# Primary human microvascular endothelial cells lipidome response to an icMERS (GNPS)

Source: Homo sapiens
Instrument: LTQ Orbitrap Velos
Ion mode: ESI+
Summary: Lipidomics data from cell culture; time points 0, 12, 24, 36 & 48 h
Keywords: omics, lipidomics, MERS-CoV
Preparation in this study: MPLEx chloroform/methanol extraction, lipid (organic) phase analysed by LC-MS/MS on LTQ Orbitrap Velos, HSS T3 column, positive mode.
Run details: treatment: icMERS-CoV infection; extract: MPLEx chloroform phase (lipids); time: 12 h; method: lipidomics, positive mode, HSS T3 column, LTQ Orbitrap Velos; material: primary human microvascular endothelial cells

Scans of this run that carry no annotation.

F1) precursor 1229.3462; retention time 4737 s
429.323, 38
603.656, 55
608.775, 23
624.456, 44
638.065, 28
654.661, 20
705.104, 38
764.543, 23
779.779, 93
920.009, 39
989.145, 28
1010.099, 28
1059.301, 27
1091.249, 22
1139.350, 39
1166.072, 25
1169.430, 43
1170.258, 90
1172.083, 96
1173.154, 53
1174.233, 104
1180.218, 31
1185.595, 25
1193.357, 47
1194.359, 64
1204.809, 27
1211.351, 1000
1212.095, 52

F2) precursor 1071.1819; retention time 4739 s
211.204, 42
239.210, 30
281.244, 21
295.211, 30
323.328, 11
365.369, 14
538.659, 17
601.879, 12
747.977, 14
818.866, 14
840.181, 11
968.402, 11
1001.722, 11
1009.601, 14
1035.224, 28
1042.940, 11
1051.165, 25
1052.948, 260
1054.114, 1000
1054.768, 11
1062.224, 15
1065.685, 16

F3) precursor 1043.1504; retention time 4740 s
257.214, 28
340.385, 22
357.443, 36
369.357, 26
426.308, 32
520.499, 30
564.783, 40
595.563, 34
599.674, 30
619.659, 33
633.775, 28
646.861, 25
665.084, 73
687.761, 28
715.913, 27
745.061, 76
746.909, 22
930.444, 43
940.803, 31
948.190, 29
966.867, 37
969.293, 35
985.004, 106
997.269, 62
999.181, 38
1025.227, 838
1026.227, 1000
1026.905, 48

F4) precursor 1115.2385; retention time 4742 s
281.264, 108
309.321, 34
321.365, 59
356.259, 185
477.710, 61
574.927, 39
606.606, 38
651.398, 60
704.840, 55
837.664, 35
854.168, 35
863.498, 60
880.895, 51
882.678, 52
908.010, 42
961.431, 34
981.455, 45
991.320, 101
1027.096, 37
1052.316, 40
1055.069, 43
1059.458, 49
1071.307, 53
1078.840, 193
1080.451, 60
1096.149, 45
1096.964, 327
1098.153, 1000

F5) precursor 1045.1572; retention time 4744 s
254.277, 44
328.349, 81
440.270, 94
483.496, 101
521.413, 83
525.598, 113
533.329, 70
553.824, 44
620.340, 101
651.622, 47
666.746, 52
770.901, 66
792.923, 49
817.759, 73
848.977, 60
888.858, 45
935.941, 67
948.000, 77
949.136, 77
955.014, 47
960.967, 92
985.346, 77
997.946, 147
999.119, 145
1026.205, 126
1027.657, 1000
1028.304, 976
1036.078, 98

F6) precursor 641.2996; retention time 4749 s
179.096, 12
210.995, 11
248.925, 15
266.318, 20
267.250, 491
311.298, 16
340.064, 235
361.432, 11
425.175, 11
455.215, 20
514.517, 28
524.651, 141
553.564, 12
576.609, 21
578.877, 11
581.511, 25
583.620, 13
597.580, 15
605.481, 17
606.486, 18
607.914, 10
621.864, 26
622.753, 62
624.210, 1000
633.268, 51

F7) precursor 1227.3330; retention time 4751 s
299.337, 82
424.424, 65
499.354, 69
554.601, 100
578.434, 69
638.663, 62
658.848, 69
755.938, 82
793.199, 108
824.121, 79
868.829, 62
886.573, 120
891.861, 60
932.298, 137
940.001, 60
974.655, 152
1072.205, 59
1096.113, 96
1097.498, 71
1143.195, 136
1151.376, 69
1171.344, 227
1181.421, 65
1186.397, 79
1192.513, 448
1209.448, 982
1210.453, 1000
1212.348, 101

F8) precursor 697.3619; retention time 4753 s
258.320, 30
277.133, 26
305.367, 117
311.353, 96
323.306, 1000
324.115, 26
327.096, 61
333.318, 23
335.270, 36
339.986, 237
357.441, 19
365.739, 36
375.237, 23
396.316, 53
465.355, 21
512.490, 33
543.924, 28
552.721, 44
580.732, 314
621.519, 26
627.766, 25
637.789, 59
638.591, 31
671.433, 25
677.387, 39
678.892, 183
679.772, 380
680.506, 730

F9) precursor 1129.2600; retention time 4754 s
268.030, 99
339.366, 70
356.431, 132
396.356, 106
574.807, 97
685.932, 111
715.503, 69
774.929, 117
823.941, 83
830.182, 230
831.157, 65
855.374, 157
881.924, 79
916.606, 64
944.189, 66
948.357, 69
970.861, 84
988.827, 108
1027.542, 119
1069.658, 218
1074.046, 117
1085.233, 79
1091.528, 89
1094.486, 245
1097.249, 75
1111.463, 1000
1112.347, 911
1113.601, 88

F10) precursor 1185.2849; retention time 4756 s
594.798, 18
1125.884, 14
1132.473, 17
1141.619, 12
1150.434, 27
1166.695, 19
1168.327, 1000

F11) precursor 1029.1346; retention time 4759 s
565.776, 11
576.729, 13
577.699, 14
735.713, 15
792.916, 19
880.539, 17
895.785, 10
905.519, 15
939.123, 13
949.475, 11
955.025, 29
956.083, 12
963.134, 11
969.575, 11
995.921, 19
1008.732, 18
1011.003, 83
1012.201, 1000

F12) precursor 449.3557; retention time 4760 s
100.139, 175
141.087, 926
142.121, 834
149.145, 27
150.150, 31
167.998, 30
288.177, 32
289.183, 437
290.206, 925
291.205, 1000
307.231, 91
308.214, 292
309.189, 247
361.438, 29
371.303, 34
376.294, 25
386.661, 30
390.141, 71
391.332, 27
393.072, 23
405.171, 36
407.837, 30
419.926, 34
422.445, 28
431.382, 241
432.238, 45
433.036, 32
440.793, 33

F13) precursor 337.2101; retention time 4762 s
119.161, 45
127.102, 65
137.143, 254
147.192, 81
156.187, 86
177.180, 178
201.078, 45
225.115, 69
241.173, 62
266.285, 78
267.211, 196
273.200, 240
275.223, 148
277.316, 278
279.035, 68
283.336, 155
295.210, 129
296.086, 84
301.358, 256
307.274, 96
309.353, 76
319.365, 1000
329.178, 207

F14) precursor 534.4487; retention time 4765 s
296.347, 1000
473.862, 509
474.819, 787
476.208, 546
493.932, 266
516.575, 788
517.495, 954
518.372, 932
526.478, 357

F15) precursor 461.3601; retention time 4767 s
85.062, 425
97.131, 27
99.119, 479
141.089, 815
149.064, 94
155.193, 607
167.081, 29
287.339, 17
289.079, 1000
303.111, 859
307.221, 389
321.183, 282
403.357, 32
404.230, 10
443.351, 84
444.292, 16

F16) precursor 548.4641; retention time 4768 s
123.117, 56
269.303, 54
295.093, 52
305.204, 79
309.370, 54
312.670, 87
348.759, 129
353.310, 88
362.318, 83
364.414, 135
374.157, 54
435.780, 54
436.412, 96
451.541, 65
485.589, 131
488.539, 94
490.347, 1000
491.540, 285
502.835, 92
504.820, 62
512.529, 51
513.604, 50
518.687, 106
529.930, 132
530.609, 773
531.514, 807
532.442, 123
541.038, 254

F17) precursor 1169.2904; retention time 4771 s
237.216, 205
265.285, 141
283.266, 151
328.090, 240
407.486, 174
522.686, 222
602.768, 117
618.495, 77
797.771, 140
869.898, 59
885.165, 41
908.907, 112
973.092, 423
996.428, 174
998.019, 104
1003.701, 77
1029.112, 91
1032.844, 167
1054.527, 279
1057.023, 263
1087.260, 86
1107.006, 732
1125.353, 150
1134.188, 937
1147.271, 62
1149.593, 139
1151.374, 869
1152.461, 1000

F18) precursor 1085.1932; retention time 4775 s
225.249, 32
437.499, 45
454.122, 53
489.522, 26
550.040, 47
552.606, 48
576.947, 52
678.938, 73
700.841, 24
752.679, 50
843.052, 31
854.040, 31
887.825, 69
899.788, 38
950.111, 37
985.371, 25
997.244, 33
998.338, 53
1023.052, 34
1025.240, 48
1027.467, 49
1039.297, 94
1041.103, 57
1049.104, 69
1050.365, 222
1057.830, 41
1067.159, 419
1068.281, 1000

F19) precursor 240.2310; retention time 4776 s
124.148, 59
133.155, 35
141.148, 317
151.193, 61
153.034, 19
154.179, 191
156.051, 96
164.179, 411
171.858, 19
177.089, 30
179.132, 39
182.182, 742
183.105, 106
194.122, 1000
195.226, 25
197.145, 114
198.167, 135
204.100, 62
205.263, 34
208.162, 110
213.092, 70
222.197, 410
223.247, 731
223.955, 112

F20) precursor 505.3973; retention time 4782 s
153.027, 85
165.205, 178
174.956, 98
223.271, 126
253.115, 92
254.137, 101
281.190, 210
293.077, 140
334.276, 92
354.216, 125
379.298, 93
389.454, 121
392.996, 208
396.409, 139
403.797, 202
407.198, 136
408.220, 96
413.195, 91
431.286, 142
445.160, 146
446.227, 284
447.161, 153
461.446, 162
467.137, 142
474.352, 84
487.559, 1000
488.425, 334
489.346, 145

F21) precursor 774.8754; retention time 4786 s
774.446, 5
774.512, 6
774.572, 6
774.640, 6
774.876, 1000
775.096, 5
775.163, 7
775.227, 6
775.292, 6

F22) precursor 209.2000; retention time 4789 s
139.111, 77
149.019, 1000
151.185, 11
152.089, 10
153.177, 23
167.026, 511
168.061, 14
182.180, 85
191.046, 724
192.190, 13

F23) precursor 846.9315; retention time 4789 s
107.923, 11
184.073, 160
233.118, 11
300.322, 16
338.377, 46
356.387, 1000
534.594, 15
590.658, 22
797.615, 10
846.932, 483

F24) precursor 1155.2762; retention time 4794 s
268.289, 149
328.378, 73
353.349, 52
354.400, 90
421.380, 154
476.390, 114
579.298, 82
719.068, 115
769.968, 106
800.709, 205
844.804, 67
853.202, 115
858.213, 62
919.630, 101
983.976, 65
1001.142, 90
1081.228, 132
1096.381, 105
1099.230, 151
1105.263, 241
1109.486, 109
1112.810, 160
1113.473, 191
1120.303, 225
1125.661, 87
1137.509, 1000
1138.390, 316
1146.383, 91

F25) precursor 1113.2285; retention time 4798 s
211.200, 33
223.187, 27
239.185, 56
253.285, 25
267.270, 40
337.330, 34
356.338, 20
365.344, 21
393.430, 23
431.390, 24
449.229, 34
607.441, 24
631.814, 28
756.843, 35
843.685, 31
896.795, 25
969.866, 23
978.570, 23
1020.341, 31
1043.875, 25
1053.663, 56
1067.335, 42
1076.939, 27
1083.077, 22
1094.068, 65
1095.304, 556
1096.227, 1000
1097.763, 35

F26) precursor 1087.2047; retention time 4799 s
241.156, 58
298.782, 58
338.332, 170
400.415, 76
497.319, 136
552.676, 54
577.233, 88
613.719, 219
667.644, 87
687.013, 67
775.918, 86
780.079, 125
787.991, 83
862.490, 225
893.759, 55
916.073, 111
933.468, 91
938.074, 76
966.529, 118
971.011, 145
987.115, 63
1019.765, 84
1029.601, 87
1051.193, 211
1057.797, 181
1059.358, 149
1069.353, 1000
1070.245, 774

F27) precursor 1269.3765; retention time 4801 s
253.305, 35
501.120, 30
529.492, 31
667.554, 27
681.861, 48
905.937, 47
972.309, 33
1027.614, 50
1047.219, 66
1058.936, 53
1061.087, 33
1115.432, 30
1128.362, 36
1138.531, 31
1165.303, 62
1193.467, 114
1198.406, 42
1211.556, 34
1212.543, 52
1216.500, 29
1222.628, 44
1233.772, 67
1234.444, 37
1237.037, 39
1251.560, 341
1252.364, 703
1252.964, 161
1269.359, 1000

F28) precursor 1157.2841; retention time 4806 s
255.242, 39
300.271, 15
379.746, 22
380.432, 44
551.692, 36
588.907, 32
647.933, 32
661.823, 20
677.961, 41
697.387, 14
743.099, 17
754.096, 29
803.651, 35
854.947, 40
920.790, 25
937.964, 16
1013.129, 18
1059.128, 32
1080.499, 8
1098.272, 13
1111.485, 12
1115.234, 15
1120.810, 15
1122.539, 12
1131.540, 22
1139.274, 75
1140.459, 262
1157.285, 1000

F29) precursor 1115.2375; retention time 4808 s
385.242, 65
506.602, 129
545.784, 67
565.881, 84
577.436, 50
590.822, 41
669.837, 60
683.878, 50
685.886, 84
709.116, 45
715.010, 51
791.938, 55
919.076, 46
955.225, 43
982.811, 42
1013.062, 42
1029.784, 62
1058.627, 78
1059.310, 86
1069.126, 58
1074.303, 37
1076.147, 47
1079.374, 51
1089.445, 53
1096.423, 84
1097.331, 361
1098.284, 1000
1107.062, 71

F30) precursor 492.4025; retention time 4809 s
126.105, 32
139.011, 29
161.925, 36
168.206, 34
185.198, 24
193.022, 33
223.985, 57
249.090, 35
255.266, 37
265.096, 36
381.357, 27
405.383, 50
422.052, 28
426.893, 57
432.209, 41
433.145, 40
434.436, 118
443.533, 25
447.408, 455
448.296, 29
450.161, 26
456.526, 25
475.461, 93
476.330, 41
477.736, 76
478.361, 70
484.288, 55
492.398, 1000

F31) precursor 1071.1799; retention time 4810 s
337.282, 17
353.351, 11
548.484, 11
576.842, 14
647.184, 20
787.028, 12
793.790, 14
803.728, 13
832.797, 11
888.216, 25
902.729, 15
952.638, 11
970.139, 16
984.860, 22
1011.105, 16
1012.060, 10
1013.676, 16
1034.926, 37
1036.292, 54
1053.493, 179
1054.369, 1000
1055.046, 24

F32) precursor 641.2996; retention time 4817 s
123.111, 29
189.218, 16
219.031, 14
239.283, 17
249.306, 41
267.290, 474
283.302, 25
294.778, 12
297.252, 16
311.278, 16
340.087, 263
342.283, 13
353.301, 30
365.359, 21
379.372, 14
416.191, 33
426.439, 14
496.232, 14
511.415, 24
524.658, 42
582.465, 13
583.462, 23
585.058, 13
605.444, 28
606.495, 20
622.447, 68
624.144, 1000
624.771, 16

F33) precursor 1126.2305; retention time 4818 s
267.165, 41
543.604, 27
547.478, 36
616.679, 36
617.432, 70
644.524, 37
729.993, 36
742.035, 76
745.916, 47
801.119, 29
856.004, 53
862.181, 45
924.430, 50
926.935, 86
974.506, 32
980.263, 49
984.042, 83
997.997, 62
1060.059, 66
1069.279, 51
1077.263, 91
1080.295, 28
1083.501, 43
1090.994, 94
1092.211, 192
1108.588, 68
1109.568, 484
1110.343, 1000

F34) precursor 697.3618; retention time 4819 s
209.191, 28
223.160, 42
228.770, 27
305.313, 175
311.252, 72
312.226, 27
340.056, 217
397.266, 23
413.361, 20
422.369, 37
468.380, 34
530.580, 26
544.211, 19
550.644, 32
551.620, 33
552.619, 60
566.803, 77
580.727, 335
584.106, 31
594.096, 26
609.554, 21
613.110, 33
623.914, 20
639.618, 31
672.955, 29
679.417, 333
680.416, 1000
689.161, 79

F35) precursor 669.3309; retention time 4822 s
193.177, 14
208.261, 14
277.312, 69
295.361, 697
311.387, 64
323.327, 21
339.179, 37
340.151, 273
436.101, 29
442.511, 18
487.526, 23
511.620, 19
522.607, 17
524.623, 16
538.640, 31
550.895, 15
552.669, 397
571.780, 24
582.827, 19
609.527, 15
611.790, 16
624.693, 28
633.649, 14
637.163, 20
640.365, 14
649.856, 88
651.382, 303
652.439, 1000

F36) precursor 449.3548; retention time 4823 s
85.043, 334
141.080, 840
142.115, 490
143.174, 198
149.120, 44
150.084, 52
163.167, 19
193.084, 23
276.291, 22
289.192, 256
290.113, 755
291.137, 1000
306.344, 36
307.182, 102
308.204, 192
309.286, 387
333.228, 29
347.264, 25
349.233, 22
365.293, 26
371.251, 39
389.249, 25
391.402, 24
393.190, 49
413.404, 44
431.386, 127
432.357, 40
440.867, 31

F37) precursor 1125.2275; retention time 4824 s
293.237, 55
337.041, 51
368.244, 54
584.526, 54
655.880, 70
659.900, 69
797.969, 64
800.745, 191
842.051, 86
845.024, 59
912.266, 67
955.018, 83
969.397, 77
996.120, 59
1002.845, 66
1007.121, 195
1029.389, 57
1038.145, 66
1051.269, 81
1080.343, 108
1086.713, 70
1089.572, 121
1090.422, 664
1091.942, 53
1097.279, 119
1107.264, 999
1108.375, 1000
1109.388, 60

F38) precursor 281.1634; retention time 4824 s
90.930, 111
90.949, 91
106.893, 109
116.891, 103
145.015, 112
149.023, 511
150.026, 1000
151.027, 987
232.903, 112
245.967, 122
281.162, 157

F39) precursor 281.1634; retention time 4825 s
111.091, 19
149.027, 73
150.036, 104
151.001, 122
167.121, 21
181.211, 13
193.062, 18
203.761, 11
205.064, 229
206.186, 454
207.178, 1000
221.214, 21
222.084, 13
239.207, 29
249.256, 15
253.297, 10
263.253, 113
264.266, 82

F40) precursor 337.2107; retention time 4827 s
125.138, 40
163.170, 84
171.188, 97
179.232, 253
197.106, 82
206.013, 32
213.069, 20
225.107, 162
249.288, 75
253.186, 126
263.257, 40
267.270, 145
273.279, 99
277.230, 246
279.189, 101
280.198, 148
281.201, 92
293.297, 94
302.377, 170
309.378, 222
319.310, 1000
320.242, 631

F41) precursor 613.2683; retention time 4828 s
221.166, 24
239.281, 220
250.249, 17
264.330, 52
297.193, 26
314.357, 16
340.061, 105
351.091, 31
357.198, 59
358.089, 99
359.311, 37
374.032, 13
400.415, 17
484.397, 14
495.285, 32
496.677, 40
497.284, 15
509.334, 44
519.569, 30
528.351, 16
534.800, 22
550.679, 24
557.452, 34
577.443, 55
578.657, 50
594.952, 139
596.100, 1000
596.977, 38

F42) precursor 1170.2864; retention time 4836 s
312.130, 73
441.530, 60
705.487, 89
863.914, 96
871.098, 230
919.600, 250
927.112, 243
971.247, 98
985.464, 197
1003.442, 48
1015.958, 104
1042.111, 82
1045.042, 239
1058.207, 224
1080.167, 67
1090.245, 210
1111.448, 168
1113.147, 166
1124.307, 113
1125.275, 364
1128.103, 268
1130.015, 150
1136.520, 275
1153.248, 511
1154.081, 1000

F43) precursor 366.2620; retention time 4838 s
125.133, 37
155.159, 50
165.141, 112
193.218, 42
195.033, 42
199.086, 53
219.086, 50
238.301, 65
249.070, 85
255.189, 169
262.183, 61
268.317, 35
278.265, 112
279.167, 97
281.302, 43
285.222, 37
292.203, 70
305.279, 60
309.132, 1000
321.348, 129
322.375, 141
323.177, 58
324.396, 68
330.340, 121
340.026, 366
348.208, 454
349.355, 512
351.665, 49

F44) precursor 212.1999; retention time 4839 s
71.095, 60
96.885, 12
111.131, 21
123.990, 32
127.073, 24
136.020, 23
141.101, 1000
151.188, 22
152.174, 370
155.202, 183
166.082, 516
167.216, 20
168.060, 46
170.067, 140
171.117, 31
176.140, 39
180.085, 58
183.217, 85
194.079, 514
195.202, 409
196.180, 40

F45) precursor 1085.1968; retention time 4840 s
309.335, 31
493.121, 25
520.655, 33
534.582, 26
548.736, 46
605.758, 42
705.732, 35
742.491, 24
745.585, 53
832.907, 50
849.590, 22
850.592, 42
865.550, 26
880.867, 26
896.164, 28
900.097, 59
935.880, 57
970.181, 22
1008.137, 79
1009.721, 58
1011.834, 61
1023.164, 48
1026.778, 22
1043.511, 64
1045.370, 50
1051.453, 45
1067.342, 245
1068.290, 1000

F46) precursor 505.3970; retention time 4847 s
123.018, 317
219.172, 123
264.312, 132
280.961, 79
283.354, 144
291.173, 81
304.246, 86
307.095, 124
332.208, 90
353.421, 222
358.268, 86
363.090, 87
379.434, 162
393.032, 126
400.252, 80
407.400, 107
415.304, 184
418.385, 147
420.492, 157
429.253, 266
431.748, 158
435.499, 177
447.345, 257
458.436, 222
469.517, 161
487.385, 1000
488.525, 223
489.412, 94

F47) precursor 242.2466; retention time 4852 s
57.018, 18
141.116, 10
158.180, 16
178.875, 12
182.065, 644
183.036, 247
184.184, 1000
198.090, 24
199.130, 22
199.984, 106
201.196, 61
209.182, 25
210.225, 22
214.223, 17
215.096, 24
216.139, 10
224.277, 225
225.202, 115
232.980, 11

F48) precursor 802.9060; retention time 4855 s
802.613, 5
802.908, 1000
803.139, 7
803.201, 7
803.269, 7
803.339, 7

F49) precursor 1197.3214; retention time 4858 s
591.613, 164
604.707, 128
622.843, 162
908.498, 59
960.669, 65
1014.332, 67
1035.335, 59
1088.971, 56
1102.307, 129
1137.299, 128
1139.457, 254
1145.099, 97
1151.613, 253
1162.256, 309
1165.503, 162
1177.840, 151
1180.063, 1000

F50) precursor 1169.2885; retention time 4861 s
300.353, 158
328.352, 204
383.438, 90
486.585, 89
573.826, 73
590.629, 41
604.662, 68
631.153, 142
747.061, 81
754.984, 37
762.912, 130
792.889, 84
835.979, 131
973.699, 80
985.540, 163
1056.222, 42
1060.315, 74
1070.559, 65
1075.542, 158
1083.625, 116
1095.985, 60
1112.430, 172
1126.390, 124
1134.309, 125
1151.269, 331
1152.346, 1000

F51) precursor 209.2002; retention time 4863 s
139.144, 100
149.055, 1000
167.025, 587
182.210, 116
191.017, 862
206.250, 11
